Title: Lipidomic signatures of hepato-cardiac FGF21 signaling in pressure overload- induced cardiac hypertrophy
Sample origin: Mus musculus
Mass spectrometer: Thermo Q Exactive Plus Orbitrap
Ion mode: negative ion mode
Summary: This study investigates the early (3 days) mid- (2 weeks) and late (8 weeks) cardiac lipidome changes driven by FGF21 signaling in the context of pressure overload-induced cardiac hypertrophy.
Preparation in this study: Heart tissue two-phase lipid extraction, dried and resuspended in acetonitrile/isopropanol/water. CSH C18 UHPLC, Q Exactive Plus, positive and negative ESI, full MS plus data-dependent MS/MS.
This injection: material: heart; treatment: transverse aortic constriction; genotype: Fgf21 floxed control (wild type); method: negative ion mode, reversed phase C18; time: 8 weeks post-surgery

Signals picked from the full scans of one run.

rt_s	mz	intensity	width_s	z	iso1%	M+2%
334	766.5400	2.0e5	8	1	53	-
334	808.5146	9.1e4	14	1	54	-
334	212.9973	7.8e4	15	-	-	-
334	720.4984	7.0e4	8	1	65	-
335	712.4930	3.9e5	7	1	41	-
335	327.1805	6.6e4	47	-	-	-
335	615.0461	6.5e4	27	-	-	-
337	212.9101	1.1e5	30	-	-	-
337	209.0034	7.1e4	87	-	-	-
338	862.4341	6.8e4	6	-	-	-
338	210.8479	6.0e4	10	-	-	-
338	332.8560	1.2e5	12	-	-	-
339	248.8256	2.4e5	12	-	-	-
339	333.8566	2.1e5	12	-	-	-
339	207.8777	1.2e5	9	-	-	-
339	832.5509	1.0e5	8	1	45	-
339	212.8486	9.8e4	11	-	-	-
339	200.8504	9.6e4	14	-	-	-
339	192.9884	9.2e4	90	-	-	-
339	359.8460	8.5e4	16	-	-	-
339	171.8842	7.6e4	9	-	-	-
339	209.8491	7.5e4	11	-	-	-
339	399.0100	6.2e4	8	-	-	-
339	302.8653	6.0e4	10	-	-	-
340	161.8843	3.5e5	3	-	-	-
340	216.8531	1.4e5	12	-	-	-
340	219.1132	1.2e5	50	-	-	-
340	911.4386	1.1e5	6	1	55	-
340	224.9973	7.4e4	29	-	-	-
340	784.5507	7.1e4	12	-	-	-
340	389.0060	7.1e4	16	-	-	-
340	529.0308	6.4e4	28	-	-	-
340	605.0436	5.9e4	25	-	-	-
340	264.9907	5.8e4	17	-	-	-
340	176.8580	5.8e4	9	-	-	-
340	367.0205	5.8e4	11	-	-	-
341	926.5933	1.2e5	7	1	61	-
341	201.8791	7.3e4	11	-	-	-
342	334.8555	3.2e5	10	-	-	-
342	198.8635	1.5e5	12	-	-	-
342	243.9529	9.7e4	12	-	-	-
342	215.8453	8.8e4	11	-	-	-
342	240.9111	8.4e4	10	-	-	-
342	204.8781	7.8e4	11	-	-	-
342	206.8500	6.1e4	12	-	-	-
342	150.8883	5.8e4	11	-	-	-
343	201.8581	2.9e5	12	-	-	-
343	822.5302	2.6e5	7	1	56	-
343	258.9008	2.1e5	11	-	-	-
343	338.8580	1.9e5	9	-	-	-
343	243.9057	1.4e5	12	-	-	-
343	202.8564	1.1e5	10	-	-	-
343	241.0101	9.5e4	33	-	-	-
343	247.8237	9.4e4	10	-	-	-
343	304.8660	8.8e4	11	-	-	-
343	787.5395	7.7e4	7	-	-	-
343	247.8922	6.6e4	9	-	-	-
343	300.9918	6.5e4	50	-	-	-
343	308.9979	6.3e4	30	-	-	-
343	403.0214	6.1e4	32	-	-	-
343	241.8251	6.0e4	11	-	-	-
343	182.8556	5.9e4	10	-	-	-
343	509.0241	5.9e4	29	-	-	-
343	245.8243	2.7e5	12	-	-	-
343	242.8233	2.7e5	12	-	-	-
343	330.8576	2.1e5	11	-	-	-
343	198.9034	1.8e5	11	-	-	-
343	335.8567	1.6e5	12	-	-	-
343	861.5870	1.5e5	8	1	31	-
343	217.8776	1.2e5	11	-	-	-
343	183.9161	1.2e5	12	-	-	-
343	227.9065	1.0e5	12	-	-	-
343	205.8770	7.2e4	12	-	-	-
343	161.9124	7.0e4	12	-	-	-
343	274.8960	6.8e4	10	-	-	-
343	307.0022	6.7e4	29	-	-	-
343	577.0317	6.3e4	9	-	-	-
343	349.8171	5.9e4	10	-	-	-
344	847.5347	2.0e5	8	1	54	-
344	937.4540	6.8e4	7	-	-	-
345	820.5508	3.0e5	6	1	56	-
346	838.5613	3.7e5	12	1	52	18
346	866.5927	1.6e5	6	1	53	-
346	902.5931	1.3e5	9	1	56	-
347	351.0089	9.1e4	73	-	-	-
347	497.0244	7.5e4	57	-	-	-
347	455.0142	7.0e4	37	-	-	-
347	341.8578	6.9e4	29	-	-	-
347	319.0024	6.1e4	9	-	-	-
347	453.0183	6.0e4	3	-	-	-
347	169.0070	5.8e4	7	-	-	-
348	778.5390	8.6e4	7	-	-	-
348	419.0330	8.2e4	73	-	-	-
348	223.0192	7.1e4	29	-	-	-
348	232.9295	7.1e4	4	-	-	-
348	629.0247	6.4e4	9	-	-	-
348	391.0025	5.9e4	11	-	-	-
349	999.4910	2.8e5	20	1	76	56
349	200.9391	2.3e5	51	-	-	-
349	797.5349	8.5e4	4	-	-	-
349	531.0464	6.2e4	7	-	-	-
350	729.4714	1.9e5	6	-	-	-
350	234.9291	1.0e5	45	-	-	-
350	230.9312	9.6e4	50	-	-	-
351	220.8767	3.9e5	13	-	-	-
351	206.9416	2.7e5	42	-	-	-
351	687.5457	2.6e5	9	-	-	-
351	236.9297	2.0e5	19	-	-	-
351	791.5234	2.0e5	8	-	-	-
351	180.9721	1.9e5	8	-	-	-
351	172.8885	1.0e5	20	-	-	-
351	174.8867	1.0e5	9	-	-	-
352	712.4931	3.1e5	8	-	-	-
352	218.8770	2.7e5	11	-	-	-
352	694.4818	2.2e5	6	-	-	-
352	687.5321	2.2e5	3	-	-	-
352	918.5478	1.6e5	17	-	-	-
352	726.6454	1.2e5	11	-	-	-
352	323.0133	1.2e5	17	-	-	-
352	212.9970	9.7e4	11	-	-	-
352	255.2327	8.6e4	12	-	-	-
353	160.8849	3.9e5	14	-	-	-
353	163.8863	3.5e5	11	-	-	-
353	221.8780	3.3e5	11	-	-	-
353	746.6141	2.9e5	9	-	-	-
353	175.8874	2.0e5	7	-	-	-
353	243.0771	1.9e5	12	-	-	-
353	371.0147	1.3e5	5	-	-	-
353	200.9971	1.2e5	25	-	-	-
353	235.9302	1.2e5	10	-	-	-
353	849.7516	1.1e5	5	-	-	-
353	163.8881	1.1e5	12	-	-	-
353	154.9728	1.0e5	25	-	-	-
353	327.2330	1.0e5	11	-	-	-
354	216.8788	3.7e5	12	-	-	-
354	219.8779	3.7e5	15	-	-	-
354	157.8839	3.1e5	15	-	-	-
354	224.8794	2.8e5	10	-	-	-
354	176.8863	2.1e5	7	-	-	-
354	178.8871	2.0e5	21	-	-	-
354	918.4457	1.7e5	7	-	-	-
355	733.5027	1.7e5	14	-	-	-
355	180.8892	1.6e5	11	-	-	-
355	258.0074	1.5e5	3	-	-	-
355	174.0759	1.3e5	8	-	-	-
355	197.0021	1.2e5	15	-	-	-
355	201.0871	1.0e5	5	-	-	-
355	235.1083	1.0e5	6	-	-	-
355	214.9929	9.9e4	18	-	-	-
355	474.2858	9.5e4	8	-	-	-
355	353.2010	8.5e4	9	-	-	-
356	948.3944	3.6e5	4	1	36	40
356	164.8877	2.3e5	7	-	-	-
356	162.8871	2.1e5	9	-	-	-
356	854.4295	2.0e5	4	-	-	-
356	946.3942	2.0e5	4	-	-	-
356	158.8892	1.7e5	10	-	-	-
356	160.8875	1.4e5	5	-	-	-
356	156.9797	1.1e5	5	-	-	-
356	229.0088	1.1e5	14	-	-	-
356	419.0325	1.1e5	3	-	-	-
356	579.0277	9.3e4	7	-	-	-
356	615.0453	8.2e4	12	-	-	-
357	919.4424	2.8e5	5	-	-	-
357	150.8882	2.4e5	5	-	-	-
357	732.4979	1.6e5	6	-	-	-
357	166.8898	1.1e5	11	-	-	-
357	337.0298	9.3e4	22	-	-	-
357	177.8877	9.2e4	4	-	-	-
357	178.8577	9.1e4	5	-	-	-
357	561.0371	8.0e4	21	-	-	-
357	397.0307	7.3e4	22	-	-	-
357	239.0141	7.2e4	8	-	-	-
357	171.0062	6.4e4	8	-	-	-
358	248.9730	2.1e5	13	-	-	-
358	161.8881	1.5e5	12	-	-	-
358	170.9863	1.3e5	9	-	-	-
358	246.9997	1.2e5	10	-	-	-
358	233.9302	1.2e5	28	-	-	-
358	519.0269	7.5e4	20	-	-	-
359	321.0173	8.5e4	4	-	-	-
359	238.9319	8.3e4	10	-	-	-
359	529.0305	7.6e4	21	-	-	-
359	675.0470	7.5e4	19	-	-	-
359	611.0337	7.4e4	10	-	-	-
359	469.0297	7.2e4	18	-	-	-
359	236.9953	6.9e4	12	-	-	-
359	583.0395	6.2e4	19	-	-	-
359	223.0192	5.9e4	9	-	-	-
360	447.0274	8.2e4	20	-	-	-
360	202.9928	6.9e4	18	-	-	-
360	1001.4932	7.5e4	8	-	-	-
361	203.9401	2.5e5	40	-	-	-
361	874.5609	1.2e5	19	-	-	-
361	308.9980	8.2e4	4	-	-	-
361	224.9950	7.5e4	16	-	-	-
361	262.9949	7.4e4	21	-	-	-
361	283.0012	7.4e4	19	-	-	-
361	731.6228	7.2e4	19	-	-	-
361	597.0553	7.1e4	14	-	-	-
